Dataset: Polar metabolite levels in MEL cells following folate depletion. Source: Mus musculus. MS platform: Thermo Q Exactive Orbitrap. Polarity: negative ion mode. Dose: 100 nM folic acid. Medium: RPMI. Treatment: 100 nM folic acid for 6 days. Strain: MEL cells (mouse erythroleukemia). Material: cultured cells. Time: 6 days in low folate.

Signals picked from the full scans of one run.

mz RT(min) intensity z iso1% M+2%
101.025 7.65 5.1e5 - - -
180.067 7.69 7.5e6 1 11 -
190.094 7.69 3.8e6 - - -
383.048 7.73 3.1e6 1 15 -
105.020 7.77 1.3e6 1 4 -
166.055 7.85 7.1e5 - - -
87.009 7.92 8.2e5 - - -
403.557 7.96 1.8e6 1 10 -
99.009 7.96 1.1e6 - - -
254.698 7.96 1.0e6 - - -
808.125 7.96 6.8e5 1 31 11
94.981 8.00 7.5e6 - - -
172.958 8.00 5.2e5 - - -
89.025 8.08 1.1e6 - - -
87.009 8.12 8.1e5 - - -
165.020 8.12 5.5e5 - - -
111.009 8.19 2.0e6 - - -
287.053 8.27 3.8e6 1 11 2
111.020 8.27 5.5e5 - - -
94.981 8.31 7.6e6 - - -
365.038 8.31 6.9e5 1 14 4
99.009 8.35 1.3e6 - - -
381.032 8.39 5.4e5 1 17 -
245.044 8.42 7.9e6 1 6 2
211.002 8.42 4.5e6 1 5 1
165.041 8.46 9.4e6 1 6 1
163.025 8.46 2.0e6 - - -
309.064 8.46 1.1e6 1 8 -
135.030 8.50 2.8e7 1 4 1
96.970 8.50 7.1e6 - - -
279.054 8.50 3.1e6 1 10 -
98.967 8.50 2.6e6 - - -
327.058 8.50 2.4e6 - - -
252.055 8.50 2.3e6 - - -
335.044 8.50 1.6e6 1 13 -
278.057 8.50 7.1e5 - - -
272.944 8.54 9.8e5 - - -
270.946 8.54 9.2e5 - - -
96.970 8.58 1.8e7 - - -
99.009 8.58 4.7e6 - - -
128.036 8.58 8.8e5 - - -
111.009 8.62 4.0e6 - - -
89.025 8.62 1.8e6 - - -
294.994 8.65 8.1e5 - - -
87.009 8.69 1.8e6 - - -
130.890 8.69 8.0e5 - - -
132.868 8.69 7.8e5 - - -
128.892 8.69 6.2e5 - - -
175.025 8.73 1.2e7 1 7 -
94.925 8.73 1.8e6 - - -
290.089 8.73 8.2e5 - - -
319.008 8.73 7.7e5 - - -
146.867 8.73 5.1e5 - - -
145.015 8.77 6.8e7 1 5 1
244.023 8.77 4.5e6 1 5 26
92.928 8.77 2.4e6 - - -
208.935 8.77 2.2e6 - - -
206.031 8.77 2.1e6 - - -
214.997 8.77 1.7e6 - - -
115.004 8.77 1.5e6 - - -
326.066 8.77 1.3e6 - - -
144.007 8.77 1.2e6 - - -
180.991 8.77 1.2e6 - - -
226.988 8.77 1.1e6 - - -
161.010 8.77 9.7e5 - - -
210.932 8.77 8.4e5 - - -
216.994 8.77 6.4e5 - - -
170.834 8.77 5.7e5 - - -
211.987 8.77 5.4e5 - - -
215.033 8.81 6.2e7 1 6 33
173.010 8.81 1.7e7 1 7 2
147.030 8.81 1.0e7 - - -
128.036 8.81 6.0e6 1 5 -
154.063 8.81 5.5e6 1 7 -
112.988 8.81 2.8e6 1 6 -
105.019 8.81 2.2e6 - - -
89.025 8.81 2.1e6 - - -
117.020 8.81 1.9e6 1 7 -
130.015 8.81 1.4e6 - - -
174.041 8.81 8.6e5 - - -
72.943 8.81 7.3e5 - - -
88.004 8.81 6.3e5 - - -
83.014 8.81 6.0e5 - - -
223.997 8.81 6.0e5 - - -
226.997 8.84 1.8e8 1 7 33
96.970 8.84 3.0e7 1 1 39
208.986 8.84 2.2e7 1 7 31
142.999 8.84 1.7e7 1 6 1
118.051 8.84 1.0e7 1 5 -
226.013 8.84 8.9e6 1 8 32
99.009 8.84 6.7e6 1 4 -
85.030 8.84 1.5e6 - - -
308.100 8.84 1.4e6 1 14 -
245.008 8.84 1.4e6 - - -
123.062 8.84 1.2e6 - - -
130.051 8.84 1.2e6 - - -
367.107 8.84 8.5e5 - - -
439.150 8.84 6.1e5 - - -
292.073 8.88 3.9e7 1 9 34
242.080 8.88 1.3e7 1 8 -
163.074 8.88 3.1e6 - - -
166.028 8.88 6.8e5 - - -
134.865 8.88 6.1e5 - - -
350.032 8.88 5.9e5 - - -
549.176 8.92 1.5e6 1 15 32
195.811 8.92 7.0e5 - - -
84.009 8.92 5.4e5 - - -
382.552 8.96 9.9e5 - - -
197.808 8.96 7.5e5 - - -
226.049 8.96 6.1e5 - - -
318.097 8.99 3.4e7 1 10 2
171.007 8.99 2.2e7 1 4 -
256.096 8.99 3.7e6 1 8 -
197.023 8.99 3.3e6 1 7 -
428.111 8.99 9.6e5 - - -
316.118 8.99 7.5e5 - - -
192.989 8.99 7.2e5 - - -
130.051 9.03 2.3e7 1 6 1
211.002 9.03 1.4e6 - - -
195.052 9.03 5.6e5 - - -
436.160 9.03 5.5e5 1 13 -
88.041 9.07 6.4e6 1 3 -
165.041 9.07 4.1e6 - - -
254.016 9.07 6.0e5 - - -
89.025 9.11 3.0e6 - - -
383.048 9.14 3.3e6 1 15 3
379.070 9.14 1.7e6 1 10 -
101.025 9.14 1.7e6 - - -
71.014 9.14 1.1e6 1 4 -
129.020 9.18 1.4e7 - - -
94.981 9.18 7.3e6 - - -
346.057 9.18 5.6e6 1 11 2
179.057 9.18 1.7e6 1 8 -
117.020 9.18 1.1e6 1 6 -
130.015 9.18 8.5e5 - - -
401.059 9.18 7.4e5 - - -
119.035 9.18 7.1e5 - - -
161.046 9.18 7.0e5 - - -
381.033 9.18 5.9e5 - - -
391.034 9.18 5.8e5 1 12 -
148.034 9.18 5.5e5 1 17 -
397.081 9.18 5.3e5 1 15 -
100.986 9.22 8.7e5 - - -
84.009 9.22 6.8e5 - - -
662.106 9.26 1.0e7 1 27 6
540.055 9.26 3.9e6 1 17 -
294.030 9.26 1.7e6 1 11 -
307.035 9.26 1.3e6 - - -
167.044 9.26 1.3e6 - - -
165.020 9.26 8.3e5 - - -
325.126 9.26 5.2e5 - - -
145.062 9.30 6.8e7 1 5 -
375.039 9.30 2.9e6 - - -
127.052 9.30 2.6e6 - - -
368.056 9.30 1.6e6 - - -
393.049 9.30 9.1e5 - - -
470.062 9.30 7.0e5 - - -
123.902 9.30 6.5e5 - - -
197.007 9.33 1.7e6 - - -
87.009 9.37 4.8e6 - - -
838.142 9.37 4.0e6 1 38 -
365.037 9.37 1.9e6 - - -
71.014 9.37 1.6e6 - - -
175.008 9.37 1.6e6 - - -
102.020 9.37 7.1e5 - - -
174.018 9.41 1.3e7 - - -
373.040 9.45 1.7e7 1 18 -
116.007 9.45 3.3e6 - - -
175.035 9.48 1.5e7 - - -
353.063 9.48 1.1e7 - - -
113.025 9.48 6.3e6 - - -
175.042 9.48 3.3e6 - - -
350.050 9.48 2.2e6 - - -
85.030 9.48 2.1e6 - - -
375.004 9.48 1.5e6 - - -
418.094 9.48 1.4e6 - - -
549.059 9.48 9.7e5 - - -
175.025 9.52 5.6e9 1 7 1
115.004 9.52 7.3e7 - - -
176.106 9.52 2.6e6 - - -
351.080 9.52 2.4e6 - - -
389.014 9.52 2.2e6 - - -
351.058 9.56 3.7e8 1 14 -
87.009 9.56 1.1e7 - - -
174.947 9.56 8.7e6 - - -
131.047 9.56 8.5e6 - - -
175.040 9.56 4.5e6 - - -
86.001 9.56 1.9e6 - - -
175.032 9.60 2.8e7 - - -
175.103 9.60 9.9e6 - - -
175.011 9.60 4.3e6 - - -
71.014 9.60 2.5e6 - - -
253.003 9.60 2.3e6 - - -
174.964 9.64 1.1e7 - - -
175.038 9.64 8.2e6 - - -
175.043 9.64 3.7e6 - - -
175.018 9.67 2.9e7 - - -
127.004 9.67 6.2e6 - - -
354.066 9.67 1.0e6 - - -
306.077 9.71 2.0e8 1 11 4
482.110 9.71 8.3e6 1 16 -
309.081 9.71 4.2e6 - - -
613.164 9.71 3.1e6 1 37 -
173.958 9.71 2.4e6 - - -
504.092 9.71 1.5e6 1 36 2
272.090 9.71 1.3e6 - - -
197.007 9.71 1.3e6 - - -
350.050 9.71 8.6e5 - - -
365.037 9.71 7.3e5 - - -
152.535 9.75 1.1e7 - - -
534.124 9.79 9.1e6 1 19 -
390.082 9.79 6.7e6 1 12 -
96.970 9.79 4.5e6 - - -
521.134 9.79 9.5e5 - - -
328.060 9.79 7.8e5 - - -
175.058 9.79 6.8e5 - - -
174.989 9.79 5.2e5 - - -
214.049 9.82 1.2e7 1 6 -
104.036 9.82 8.8e6 - - -
665.178 9.82 2.7e6 1 30 -
74.025 9.82 2.2e6 - - -
489.144 9.82 1.2e6 - - -
78.959 9.82 7.3e5 - - -
102.056 9.86 1.2e7 1 6 -
244.060 9.86 1.2e7 1 7 -
329.113 9.86 8.6e6 1 11 -
182.059 9.86 6.3e6 - - -
358.092 9.86 3.5e6 - - -
146.040 9.86 3.2e6 - - -
505.145 9.86 2.7e6 1 22 2
89.025 9.86 1.2e6 - - -
201.022 9.86 1.1e6 - - -
146.038 9.86 1.0e6 - - -
122.986 9.86 7.5e5 - - -
168.043 9.86 6.5e5 - - -
717.195 9.86 5.9e5 - - -
146.046 9.90 4.9e8 1 6 1
128.036 9.90 3.1e7 1 5 -
359.044 9.90 2.5e7 1 14 4
358.048 9.90 6.7e6 - - -
344.061 9.90 2.7e6 - - -
315.082 9.90 2.6e6 - - -
168.028 9.90 2.5e6 - - -
147.043 9.90 2.0e6 - - -
152.060 9.90 1.6e6 - - -
322.079 9.90 9.3e5 - - -
165.020 9.90 7.7e5 - - -
174.041 9.90 6.5e5 - - -
255.234 9.90 6.0e5 - - -
343.093 9.97 5.9e5 - - -
278.089 10.01 1.9e6 - - -
267.073 10.01 1.2e6 - - -
88.041 10.05 9.3e5 - - -
308.063 10.05 8.4e5 - - -
132.031 10.09 7.0e7 1 4 1
375.039 10.09 3.9e6 1 14 -
137.041 10.09 2.3e6 - - -
154.013 10.09 1.3e6 - - -
330.045 10.09 1.2e6 - - -
426.024 10.13 7.5e6 1 10 4
393.049 10.13 1.5e6 1 19 -
278.999 10.13 1.1e6 - - -
229.012 10.13 9.8e5 - - -
135.030 10.16 3.0e6 - - -
346.057 10.16 8.9e5 - - -
513.089 10.16 6.1e5 1 18 12
337.057 10.20 7.0e6 1 11 2
385.064 10.24 4.4e6 1 14 5
87.009 10.24 1.5e6 - - -
313.045 10.24 1.0e6 1 9 -
94.981 10.28 7.5e6 - - -
302.534 10.28 6.9e6 2 19 -
606.076 10.32 2.2e7 1 19 5
117.020 10.32 4.2e6 1 5 -
345.024 10.32 2.8e6 1 10 3
613.144 10.32 1.9e6 1 20 7
628.061 10.32 6.0e5 1 21 -
168.991 10.35 2.6e6 1 4 -
258.039 10.39 3.4e6 1 7 -
361.019 10.39 1.2e6 1 13 -
99.009 10.43 9.3e5 - - -
367.053 10.47 1.9e7 1 13 3
209.031 10.51 4.0e6 - - -
101.025 10.51 2.0e6 - - -
100.986 10.51 1.1e6 - - -
192.024 10.55 1.9e6 - - -
347.041 10.55 1.3e6 1 12 -
147.030 10.58 1.5e7 1 6 -
145.015 10.58 4.5e6 1 6 1
87.009 10.58 2.3e6 1 3 -
191.020 10.62 2.6e7 - - -
130.023 10.62 6.6e5 1 15 -
383.048 10.66 2.2e6 1 13 -
229.012 10.66 1.3e6 1 7 -
401.059 10.66 1.2e6 1 16 -
96.970 10.70 6.9e6 - - -
391.034 10.70 1.9e6 1 14 -
409.045 10.70 1.7e6 1 18 -
408.048 10.70 5.3e5 - - -
407.029 10.74 8.7e5 1 14 -
427.055 10.74 5.7e5 - - -
135.030 10.78 4.1e6 - - -
288.997 10.78 1.1e6 1 7 -
425.039 10.78 6.6e5 1 12 -
96.970 10.82 1.9e7 - - -
194.947 10.82 3.4e6 - - -
176.936 10.82 1.7e6 - - -
78.959 10.82 1.5e6 - - -
357.001 10.82 6.1e5 - - -
174.947 10.82 5.7e5 - - -
134.018 10.85 4.9e6 - - -
333.060 10.85 2.7e6 1 9 2
333.028 10.89 1.3e6 1 10 -
309.047 10.89 1.2e6 1 13 -
351.039 10.89 9.7e5 1 15 -
133.009 10.89 7.1e5 - - -
133.015 10.93 1.1e8 - - -
115.004 10.93 7.9e6 1 4 1
259.023 10.93 4.3e6 1 8 2
275.022 10.93 4.0e6 1 10 1
317.033 10.93 2.2e6 1 11 -
135.019 10.93 1.3e6 - - -
349.023 10.93 1.1e6 1 12 -
274.026 10.93 9.8e5 - - -
316.037 10.93 5.4e5 - - -
179.057 11.01 7.6e6 1 7 1
289.034 11.01 1.8e6 1 8 -
236.989 11.01 5.7e5 - - -
94.981 11.05 6.2e6 - - -
527.959 11.08 1.8e7 1 26 15
263.476 11.08 1.7e7 2 22 -
78.959 11.08 1.8e6 - - -
90.972 11.08 1.3e6 - - -
271.465 11.08 9.3e5 2 18 -
625.938 11.08 8.5e5 1 34 21
528.460 11.08 8.1e5 1 27 -
252.491 11.08 7.4e5 2 16 -
134.048 11.08 7.3e5 - - -
535.948 11.08 5.9e5 1 17 -
505.990 11.10 6.2e7 1 12 3
516.974 11.10 5.0e6 2 40 -
426.024 11.12 1.0e7 1 11 3
285.050 11.12 6.7e6 1 9 -
264.474 11.12 2.3e6 - - -
543.936 11.12 1.7e6 1 11 -
184.002 11.12 1.1e6 - - -
136.033 11.12 7.3e5 - - -
524.963 11.12 7.3e5 - - -
346.057 11.12 6.9e5 - - -
545.970 11.12 6.1e5 1 26 -
546.504 11.16 5.7e5 2 48 -
565.050 11.20 1.2e7 1 17 5
282.021 11.20 1.7e6 2 19 -
402.996 11.20 1.6e6 1 11 -
135.030 11.24 3.5e7 1 4 1
207.015 11.24 1.3e7 1 6 2
308.979 11.24 1.1e6 1 8 -
423.024 11.28 3.4e6 1 13 3
742.073 11.28 8.9e5 1 29 7
422.028 11.28 8.4e5 - - -
289.116 11.28 5.5e5 1 11 -
391.034 11.31 1.1e6 1 17 4
100.986 11.31 9.0e5 - - -
189.052 11.31 8.0e5 1 8 -
310.989 11.31 5.1e5 - - -
173.010 11.35 2.0e6 1 7 -
84.009 11.35 7.4e5 - - -
393.009 11.35 7.1e5 1 12 -
365.038 11.35 5.8e5 1 12 -
94.981 11.39 6.1e6 - - -
101.025 11.39 5.7e5 - - -
259.023 11.43 1.0e7 1 7 2
425.082 11.43 1.1e6 1 15 9
362.998 11.43 6.1e5 1 11 -
184.986 11.47 4.5e6 1 3 1
154.976 11.47 1.7e6 - - -
100.986 11.47 9.2e5 - - -
373.102 11.47 8.4e5 1 16 -
94.981 11.70 5.5e6 - - -
313.005 11.78 1.2e6 1 7 4
465.984 11.82 3.0e6 1 10 3
243.473 11.82 1.9e6 2 22 -
487.953 11.82 8.5e5 1 22 15
252.478 11.82 6.0e5 2 17 -
166.976 11.86 3.3e6 1 4 8
343.009 11.86 7.6e5 1 9 -
78.959 11.86 6.0e5 - - -
244.953 11.90 6.3e5 - - -
611.149 11.94 1.0e7 1 24 9
305.070 11.94 5.2e6 2 24 -
614.152 11.94 8.6e5 1 19 8
633.131 11.94 5.9e5 1 22 11
88.988 11.98 1.6e6 - - -
165.041 11.98 9.1e5 - - -
588.078 11.98 6.7e5 1 21 -
175.025 12.01 1.1e7 - - -
133.015 12.01 1.3e6 - - -
265.021 12.01 1.1e6 1 9 -
88.988 12.05 4.3e6 1 2 -
210.973 12.05 1.1e6 - - -
